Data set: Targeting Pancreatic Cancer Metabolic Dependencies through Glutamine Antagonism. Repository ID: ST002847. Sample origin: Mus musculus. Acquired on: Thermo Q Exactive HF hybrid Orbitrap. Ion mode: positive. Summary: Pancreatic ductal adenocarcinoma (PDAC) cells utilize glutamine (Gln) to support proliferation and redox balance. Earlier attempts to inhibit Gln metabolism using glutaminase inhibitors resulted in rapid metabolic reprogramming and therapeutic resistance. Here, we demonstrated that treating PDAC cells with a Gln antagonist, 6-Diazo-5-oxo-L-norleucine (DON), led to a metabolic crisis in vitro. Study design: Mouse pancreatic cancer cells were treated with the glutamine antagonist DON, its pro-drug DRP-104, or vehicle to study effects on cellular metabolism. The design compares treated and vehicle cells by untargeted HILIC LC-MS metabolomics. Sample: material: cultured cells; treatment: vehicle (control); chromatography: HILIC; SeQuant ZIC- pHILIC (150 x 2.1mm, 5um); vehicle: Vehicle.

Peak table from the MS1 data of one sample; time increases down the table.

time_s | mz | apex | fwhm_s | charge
891 | 906.5766 | 9.8e4 | 8 | -
891 | 78.0300 | 9.4e4 | 10 | -
891 | 78.0411 | 9.3e4 | 13 | -
891 | 487.7571 | 9.2e4 | 18 | -
891 | 103.8570 | 6.7e4 | 23 | -
891 | 657.1204 | 6.7e4 | 19 | -
891 | 830.8600 | 5.1e4 | 18 | -
891 | 651.1133 | 4.3e4 | 18 | -
891 | 78.0322 | 3.7e4 | 15 | -
891 | 121.9484 | 3.5e4 | 26 | -
891 | 78.0456 | 3.5e4 | 27 | -
891 | 121.9546 | 3.3e4 | 19 | -
892 | 104.0688 | 2.1e5 | 13 | 1
892 | 121.9369 | 1.9e5 | 8 | -
892 | 308.0798 | 1.6e5 | 10 | -
892 | 78.0291 | 1.4e5 | 14 | -
892 | 78.0514 | 1.4e5 | 15 | -
892 | 519.1771 | 9.8e4 | 19 | -
892 | 831.1133 | 9.3e4 | 12 | -
892 | 487.7497 | 8.8e4 | 10 | -
892 | 824.2443 | 6.9e4 | 13 | -
892 | 103.7836 | 3.6e4 | 16 | -
892 | 213.1230 | 3.4e4 | 40 | -
892 | 244.1904 | 3.3e4 | 91 | -
892 | 815.6334 | 3.2e4 | 23 | -
893 | 250.0502 | 1.9e5 | 33 | -
893 | 78.0397 | 1.1e5 | 5 | -
893 | 78.0290 | 1.1e5 | 17 | -
893 | 121.9166 | 9.4e4 | 12 | -
893 | 787.6663 | 7.9e4 | 101 | -
893 | 104.3584 | 7.0e4 | 15 | -
893 | 423.1812 | 6.4e4 | 27 | -
893 | 121.9665 | 5.4e4 | 19 | -
893 | 194.1174 | 4.9e4 | 17 | -
893 | 78.0434 | 4.6e4 | 37 | -
893 | 231.0431 | 4.3e4 | 9 | -
893 | 121.9454 | 4.2e4 | 23 | -
893 | 617.8215 | 4.0e4 | 24 | -
893 | 211.9831 | 3.5e4 | 62 | -
893 | 948.9618 | 3.2e4 | 9 | -
894 | 104.0682 | 1.4e5 | 6 | -
894 | 104.0967 | 1.2e5 | 12 | -
894 | 78.0275 | 1.0e5 | 5 | -
894 | 104.3597 | 9.0e4 | 18 | -
894 | 121.9575 | 7.4e4 | 6 | -
894 | 484.1150 | 7.1e4 | 14 | -
894 | 104.3391 | 5.6e4 | 12 | -
894 | 111.0918 | 4.5e4 | 18 | -
894 | 78.0549 | 3.6e4 | 12 | -
894 | 211.3655 | 3.4e4 | 15 | -
894 | 487.5739 | 3.1e4 | 10 | -
896 | 277.1020 | 1.6e5 | 13 | -
897 | 121.9380 | 1.7e5 | 21 | -
897 | 121.9600 | 1.2e5 | 17 | -
897 | 78.0403 | 7.8e4 | 10 | -
897 | 78.0178 | 4.6e4 | 27 | -
897 | 706.0799 | 3.6e4 | 13 | -
898 | 121.9151 | 1.0e5 | 8 | -
898 | 78.0511 | 9.4e4 | 11 | -
898 | 259.0916 | 6.9e4 | 13 | -
898 | 327.6808 | 5.4e4 | 19 | -
898 | 78.0626 | 4.7e4 | 15 | -
898 | 556.1361 | 4.4e4 | 13 | -
898 | 212.2065 | 3.5e4 | 48 | -
900 | 105.9539 | 6.6e4 | 200 | -
900 | 906.8494 | 6.2e4 | 5 | -
900 | 120.0657 | 5.3e4 | 135 | -
900 | 444.0299 | 5.2e4 | 14 | -
900 | 121.9504 | 3.5e4 | 25 | -
901 | 212.0404 | 9.4e4 | 43 | -
901 | 618.0719 | 5.0e4 | 28 | -
901 | 831.1933 | 4.9e4 | 15 | -
901 | 109.0763 | 4.8e4 | 170 | -
901 | 118.0864 | 3.6e4 | 42 | -
902 | 121.9380 | 8.8e4 | 5 | -
902 | 618.3230 | 4.4e4 | 10 | -
903 | 121.9612 | 7.3e4 | 4 | -
903 | 121.9170 | 6.0e4 | 9 | -
905 | 104.1271 | 2.0e5 | 10 | -
905 | 78.0546 | 5.1e4 | 39 | -
905 | 150.9790 | 4.3e4 | 16 | -
905 | 285.0688 | 4.1e4 | 15 | -
905 | 90.0554 | 3.4e4 | 21 | -
906 | 168.9896 | 8.0e4 | 13 | -
906 | 78.0523 | 5.3e4 | 10 | -
906 | 830.9462 | 5.0e4 | 6 | 3
906 | 121.9661 | 4.6e4 | 5 | -
906 | 104.0968 | 3.7e4 | 6 | -
906 | 128.9534 | 3.3e4 | 19 | -
907 | 263.0868 | 2.2e5 | 14 | -
907 | 121.9175 | 5.3e4 | 8 | -
907 | 78.0298 | 4.0e4 | 12 | -
909 | 245.0763 | 1.3e5 | 14 | -
909 | 190.9715 | 8.9e4 | 13 | -
909 | 121.9398 | 6.1e4 | 11 | -
909 | 271.0529 | 6.0e4 | 13 | -
909 | 131.1180 | 3.4e4 | 20 | -
910 | 375.2225 | 2.3e5 | 16 | 1
910 | 142.9480 | 2.3e5 | 17 | -
910 | 249.0711 | 1.8e5 | 13 | -
910 | 220.9250 | 8.6e4 | 18 | -
910 | 206.1515 | 8.3e4 | 24 | -
910 | 212.9532 | 6.5e4 | 13 | -
910 | 144.0477 | 4.2e4 | 28 | -
910 | 103.9565 | 3.3e4 | 9 | -
911 | 205.1545 | 2.1e5 | 18 | -
911 | 188.6171 | 1.3e5 | 14 | -
911 | 121.9383 | 5.3e4 | 11 | -
911 | 831.0315 | 4.9e4 | 18 | -
911 | 574.1594 | 4.3e4 | 18 | -
912 | 78.0529 | 4.4e4 | 9 | -
914 | 122.0714 | 1.2e5 | 29 | -
915 | 265.1111 | 2.3e5 | 29 | -
915 | 106.0865 | 3.3e4 | 128 | -
917 | 296.9974 | 8.7e4 | 12 | -
917 | 121.9153 | 3.9e4 | 11 | -
917 | 102.1281 | 3.6e4 | 84 | -
917 | 292.0419 | 3.2e4 | 15 | -
919 | 121.9394 | 5.0e4 | 8 | -
921 | 98.9846 | 1.7e5 | 19 | -
921 | 78.0523 | 4.0e4 | 10 | -
921 | 121.9617 | 3.8e4 | 11 | -
923 | 254.9382 | 4.5e4 | 29 | -
923 | 99.0556 | 3.3e4 | 174 | -
925 | 137.9831 | 9.5e4 | 14 | -
925 | 100.1124 | 5.1e4 | 135 | -
925 | 133.0276 | 5.0e4 | 11 | -
925 | 382.8359 | 4.6e4 | 19 | -
925 | 187.0002 | 4.5e4 | 24 | -
925 | 248.0212 | 4.4e4 | 9 | -
925 | 290.0718 | 4.2e4 | 23 | -
925 | 236.9284 | 3.2e4 | 13 | -
926 | 147.9836 | 6.9e4 | 166 | -
926 | 256.9274 | 4.9e4 | 20 | -
926 | 252.9765 | 4.0e4 | 12 | -
926 | 121.9364 | 4.0e4 | 8 | -
926 | 139.1230 | 3.8e4 | 51 | -
927 | 212.1508 | 1.1e5 | 43 | -
927 | 220.9154 | 3.5e4 | 16 | -
929 | 121.9663 | 5.7e4 | 81 | -
929 | 158.9124 | 3.8e4 | 14 | -
929 | 257.9319 | 3.5e4 | 17 | -
929 | 138.0548 | 3.2e4 | 29 | -
930 | 262.8873 | 1.9e5 | 22 | -
930 | 121.9369 | 4.7e4 | 16 | -
930 | 278.8613 | 3.6e4 | 21 | -
931 | 121.9146 | 3.5e4 | 14 | -
931 | 183.9651 | 3.1e4 | 22 | -
932 | 354.0253 | 4.8e4 | 32 | -
935 | 164.9205 | 1.5e5 | 29 | -
935 | 444.0303 | 5.4e4 | 25 | -
935 | 318.8916 | 3.6e4 | 18 | -
936 | 198.9434 | 1.1e5 | 53 | -
938 | 830.9451 | 3.7e4 | 13 | -
939 | 78.0292 | 3.2e4 | 17 | -
943 | 121.9390 | 4.1e4 | 7 | -
946 | 121.9614 | 3.1e4 | 20 | -
948 | 156.0767 | 6.9e4 | 102 | -
948 | 152.0566 | 4.5e4 | 115 | -
948 | 933.8283 | 3.3e4 | 11 | -
950 | 988.5866 | 4.4e4 | 14 | -
950 | 121.9365 | 3.8e4 | 7 | -
953 | 988.4668 | 5.8e4 | 12 | -
953 | 988.8210 | 5.0e4 | 17 | -
953 | 988.7597 | 3.5e4 | 33 | -
953 | 989.0010 | 3.4e4 | 14 | -
954 | 165.0880 | 1.1e5 | 99 | -
954 | 933.6631 | 4.3e4 | 10 | -
955 | 988.7050 | 4.2e4 | 33 | -
955 | 988.5278 | 4.1e4 | 19 | -
957 | 988.8816 | 4.2e4 | 18 | -
958 | 262.9063 | 7.7e4 | 170 | -
958 | 988.6481 | 4.7e4 | 23 | -
958 | 933.6097 | 3.4e4 | 15 | 3
958 | 933.9958 | 3.4e4 | 13 | -
962 | 236.9976 | 3.7e4 | 42 | -
965 | 831.1118 | 4.3e4 | 9 | -
966 | 906.5757 | 3.8e4 | 20 | -
967 | 933.7744 | 5.2e4 | 10 | -
968 | 640.0429 | 4.8e4 | 22 | 1
968 | 933.8322 | 3.9e4 | 21 | -
968 | 121.9369 | 3.9e4 | 12 | -
968 | 933.8878 | 3.6e4 | 13 | -
968 | 988.8231 | 3.4e4 | 12 | -
972 | 175.1440 | 1.3e5 | 21 | -
975 | 212.0395 | 6.6e4 | 18 | -
975 | 300.8909 | 6.5e4 | 68 | -
975 | 164.1282 | 5.3e4 | 28 | -
978 | 121.9383 | 3.8e4 | 19 | -
979 | 212.1512 | 5.5e4 | 22 | -
980 | 306.0744 | 3.8e4 | 16 | -
983 | 121.9386 | 3.4e4 | 9 | -
988 | 121.9397 | 3.5e4 | 13 | -
990 | 369.2486 | 5.8e4 | 25 | -
990 | 372.0340 | 3.7e4 | 20 | -
991 | 220.9251 | 2.0e5 | 227 | -
991 | 185.1284 | 1.3e5 | 21 | 2
991 | 988.5835 | 4.1e4 | 12 | -
992 | 354.0347 | 4.9e4 | 320 | -
994 | 145.9854 | 1.9e5 | 178 | -
996 | 121.9662 | 5.4e4 | 17 | -
998 | 212.1519 | 6.7e4 | 16 | -
999 | 357.2484 | 5.5e4 | 27 | 1
999 | 384.9659 | 3.4e4 | 50 | -
1003 | 330.0720 | 1.3e5 | 159 | -
1003 | 212.0385 | 6.1e4 | 25 | -
1004 | 362.9839 | 1.4e5 | 38 | -
1004 | 298.1866 | 1.2e5 | 30 | -
1004 | 179.1284 | 1.0e5 | 24 | -
1004 | 322.9918 | 4.0e4 | 67 | -
1006 | 121.9437 | 3.7e4 | 15 | -
1007 | 603.0211 | 6.1e4 | 16 | 1
1008 | 598.0658 | 6.1e4 | 16 | 1
1008 | 212.1495 | 6.0e4 | 12 | -
1008 | 625.0035 | 4.0e4 | 17 | -
1010 | 405.0079 | 1.2e5 | 17 | -
1010 | 76.0764 | 3.6e4 | 35 | -
1014 | 250.0376 | 3.4e4 | 16 | -
1018 | 121.9662 | 7.2e4 | 9 | -
1019 | 121.9437 | 3.9e4 | 14 | -
1019 | 830.8615 | 3.1e4 | 11 | -
1025 | 156.0767 | 4.9e4 | 38 | -
1026 | 78.0551 | 3.2e4 | 38 | -
1030 | 906.6668 | 3.8e4 | 7 | -
1031 | 121.9660 | 8.1e4 | 7 | -
1031 | 152.0917 | 4.3e4 | 135 | -
1031 | 121.9216 | 3.2e4 | 7 | -
1033 | 617.9464 | 3.2e4 | 13 | -
1034 | 212.1520 | 4.1e4 | 9 | -
1035 | 121.9663 | 6.2e4 | 7 | -
1035 | 121.9443 | 4.2e4 | 9 | -
1037 | 86.1112 | 6.7e4 | 7 | -
1039 | 714.8053 | 4.2e4 | 8 | -
1041 | 121.9423 | 5.0e4 | 15 | -
1043 | 86.1113 | 7.7e4 | 7 | -
1043 | 714.7241 | 4.6e4 | 20 | -
1046 | 86.0823 | 1.0e5 | 15 | -
1046 | 714.6392 | 4.4e4 | 16 | -
1046 | 198.9435 | 4.1e4 | 74 | -
1046 | 78.0542 | 3.8e4 | 13 | -
1046 | 78.0312 | 3.3e4 | 19 | -
1047 | 186.9119 | 5.2e4 | 59 | -
1047 | 78.0549 | 3.2e4 | 13 | -
1051 | 906.5771 | 3.8e4 | 15 | -
1051 | 659.6689 | 3.1e4 | 11 | -
1053 | 87.0939 | 6.7e4 | 28 | -
1053 | 121.9440 | 4.7e4 | 11 | -
1054 | 831.1091 | 3.6e4 | 11 | -
1054 | 78.0552 | 3.5e4 | 39 | -
1055 | 714.8912 | 3.5e4 | 13 | -
1055 | 830.9426 | 3.1e4 | 23 | -
1059 | 86.0823 | 8.6e4 | 15 | -
1059 | 121.9662 | 7.6e4 | 28 | -
1059 | 121.9220 | 3.6e4 | 24 | -
1061 | 121.9447 | 3.8e4 | 8 | -
1062 | 714.5567 | 3.8e4 | 40 | -
1063 | 659.7424 | 3.1e4 | 18 | -
1066 | 121.9208 | 3.6e4 | 43 | -
1069 | 121.9404 | 3.5e4 | 8 | -
1070 | 117.0741 | 4.9e4 | 26 | -
1071 | 70.0658 | 1.4e5 | 27 | -
1071 | 86.1118 | 4.5e4 | 19 | -
1073 | 78.0439 | 3.1e4 | 33 | -
1075 | 212.0397 | 5.5e4 | 15 | -
1075 | 714.4753 | 3.5e4 | 13 | -
1075 | 714.6400 | 3.5e4 | 8 | -
1075 | 659.6698 | 3.4e4 | 15 | -
1078 | 134.1005 | 4.1e4 | 26 | -
1078 | 121.9431 | 3.4e4 | 17 | -
1081 | 121.9419 | 3.9e4 | 9 | -
1086 | 212.1502 | 6.2e4 | 21 | -
1086 | 123.5943 | 3.4e4 | 19 | -
1089 | 121.9663 | 6.3e4 | 12 | -
1089 | 714.8100 | 5.0e4 | 11 | -
1092 | 255.0970 | 1.0e5 | 37 | 1
1092 | 714.7230 | 3.5e4 | 18 | -
1096 | 121.9449 | 3.4e4 | 12 | -
1097 | 144.1019 | 5.4e4 | 22 | -
1100 | 212.0384 | 6.1e4 | 27 | -
1104 | 156.0767 | 4.0e4 | 119 | -
1105 | 121.9663 | 8.0e4 | 31 | -
1109 | 112.0871 | 2.0e5 | 582 | -
1111 | 193.0948 | 6.2e4 | 67 | -
1112 | 121.9465 | 3.4e4 | 9 | -
1117 | 137.0709 | 6.7e4 | 27 | -
1117 | 146.1652 | 3.3e4 | 9 | -
1119 | 325.1596 | 1.1e5 | 26 | 1
1119 | 252.0482 | 4.3e4 | 67 | -
1120 | 198.9434 | 3.4e4 | 45 | -
1123 | 180.9038 | 3.4e4 | 94 | -
1124 | 235.0800 | 2.3e5 | 122 | -
1124 | 236.0724 | 1.1e5 | 88 | -
1124 | 347.1413 | 4.3e4 | 26 | -
1131 | 405.1981 | 5.0e4 | 138 | -
1131 | 121.9442 | 3.6e4 | 35 | -
1132 | 86.0606 | 4.1e4 | 369 | -
1135 | 242.9069 | 4.6e4 | 143 | -
1142 | 226.1797 | 8.6e4 | 749 | -
1143 | 121.9662 | 6.5e4 | 18 | -
1148 | 78.0429 | 3.6e4 | 21 | -
1149 | 78.0319 | 3.7e4 | 19 | -
1152 | 165.0879 | 3.3e4 | 52 | -
1154 | 78.0543 | 4.2e4 | 12 | -
1156 | 212.0385 | 7.9e4 | 22 | -
1156 | 121.9662 | 7.4e4 | 14 | -
1156 | 121.9434 | 6.1e4 | 10 | -
1156 | 78.0316 | 3.9e4 | 13 | -
1158 | 121.9417 | 6.1e4 | 12 | -
1158 | 154.1298 | 5.4e4 | 20 | -
1158 | 423.1811 | 4.7e4 | 24 | -
1158 | 121.9189 | 4.7e4 | 7 | -
1158 | 311.0343 | 3.4e4 | 21 | -
1158 | 148.1098 | 3.3e4 | 20 | -
1160 | 199.0907 | 2.0e5 | 23 | -
1160 | 129.1023 | 1.5e5 | 24 | -
1160 | 136.1000 | 8.3e4 | 23 | -
1160 | 231.0689 | 4.5e4 | 29 | -
1160 | 239.0830 | 3.4e4 | 25 | -
1161 | 212.1515 | 7.3e4 | 17 | -
1161 | 121.9657 | 4.9e4 | 11 | -
1161 | 89.0917 | 4.2e4 | 21 | -
1161 | 191.1024 | 3.2e4 | 23 | -
1162 | 78.0553 | 3.5e4 | 5 | -
1164 | 154.1236 | 1.7e5 | 23 | -
1164 | 212.0400 | 7.8e4 | 24 | -
1165 | 212.1502 | 6.3e4 | 21 | -
1165 | 78.0550 | 3.8e4 | 30 | -
1165 | 78.0434 | 3.2e4 | 39 | -
1166 | 121.9428 | 4.7e4 | 14 | -
1166 | 78.0316 | 3.7e4 | 11 | -
1166 | 78.0436 | 3.1e4 | 21 | -
1169 | 445.1632 | 6.4e4 | 159 | -
1172 | 78.0329 | 3.4e4 | 14 | -
1172 | 121.9441 | 3.4e4 | 7 | -
1176 | 121.9460 | 3.8e4 | 8 | -
1176 | 252.0476 | 3.1e4 | 18 | -
1180 | 121.9662 | 6.2e4 | 25 | -
1183 | 252.1624 | 3.9e4 | 30 | -
1185 | 193.0948 | 4.6e4 | 32 | -
1185 | 139.0178 | 3.5e4 | 368 | -
1187 | 121.9662 | 7.8e4 | 16 | -
1189 | 121.9415 | 3.7e4 | 8 | -
1197 | 78.0326 | 3.3e4 | 22 | -
1201 | 70.0658 | 3.6e4 | 15 | -
1201 | 244.1902 | 3.3e4 | 390 | -
1203 | 121.9423 | 5.6e4 | 8 | -
1203 | 97.9917 | 4.5e4 | 56 | -
1203 | 121.9206 | 4.5e4 | 12 | -
1203 | 78.0550 | 4.2e4 | 20 | -
1204 | 175.1599 | 1.0e5 | 29 | -
1204 | 121.9437 | 6.0e4 | 27 | -
1204 | 180.9038 | 3.8e4 | 58 | -
1205 | 78.0441 | 4.9e4 | 12 | -
1205 | 198.9434 | 3.1e4 | 48 | -
1205 | 139.0501 | 3.1e4 | 113 | -
1207 | 103.9557 | 1.2e5 | 333 | -
1207 | 146.1651 | 4.3e4 | 397 | -
1208 | 121.9665 | 7.9e4 | 21 | -
1208 | 78.0564 | 6.1e4 | 22 | -
1208 | 710.2189 | 3.8e4 | 20 | -
1208 | 158.1539 | 3.3e4 | 143 | -
1209 | 70.0658 | 5.2e4 | 11 | -
1209 | 78.0448 | 4.8e4 | 12 | -
1209 | 78.0561 | 4.7e4 | 11 | -
1209 | 621.3172 | 3.6e4 | 26 | -
1211 | 78.0326 | 4.9e4 | 17 | -
1211 | 78.0553 | 4.5e4 | 15 | -
1211 | 175.2025 | 3.1e4 | 26 | -
1212 | 121.9663 | 1.0e5 | 9 | -
1212 | 175.0779 | 8.3e4 | 15 | -
1212 | 710.0751 | 3.8e4 | 29 | -
1214 | 121.9447 | 8.2e4 | 13 | -
1214 | 121.9230 | 6.2e4 | 21 | -
1214 | 329.0041 | 4.3e4 | 73 | -
1215 | 219.0824 | 1.0e5 | 24 | -
1215 | 185.0824 | 8.0e4 | 25 | -
1215 | 212.1506 | 6.5e4 | 65 | -
1215 | 78.0321 | 5.7e4 | 10 | -
1215 | 231.1336 | 3.6e4 | 50 | -
1215 | 188.1754 | 3.3e4 | 18 | -
1216 | 70.0657 | 5.6e4 | 6 | -
1216 | 75.0761 | 5.1e4 | 20 | -
1216 | 78.0331 | 4.8e4 | 10 | -
1216 | 487.7811 | 4.3e4 | 36 | -
1216 | 219.1082 | 4.0e4 | 22 | -
1217 | 122.0845 | 1.4e5 | 34 | -
1217 | 78.0546 | 5.9e4 | 18 | -
1217 | 121.9214 | 5.0e4 | 14 | -
1217 | 78.0432 | 4.7e4 | 22 | -
1217 | 229.1168 | 4.5e4 | 26 | -
1217 | 189.0983 | 3.7e4 | 20 | -
1217 | 114.1027 | 3.1e4 | 10 | -
1219 | 167.1035 | 2.3e5 | 30 | -
1219 | 116.0707 | 2.2e5 | 36 | -
1219 | 229.0907 | 1.1e5 | 22 | -
1219 | 121.9662 | 1.1e5 | 14 | -
1219 | 175.0764 | 1.0e5 | 9 | -
1219 | 212.0384 | 6.7e4 | 9 | -
1219 | 709.9319 | 5.7e4 | 19 | -
1219 | 160.1808 | 5.7e4 | 284 | -
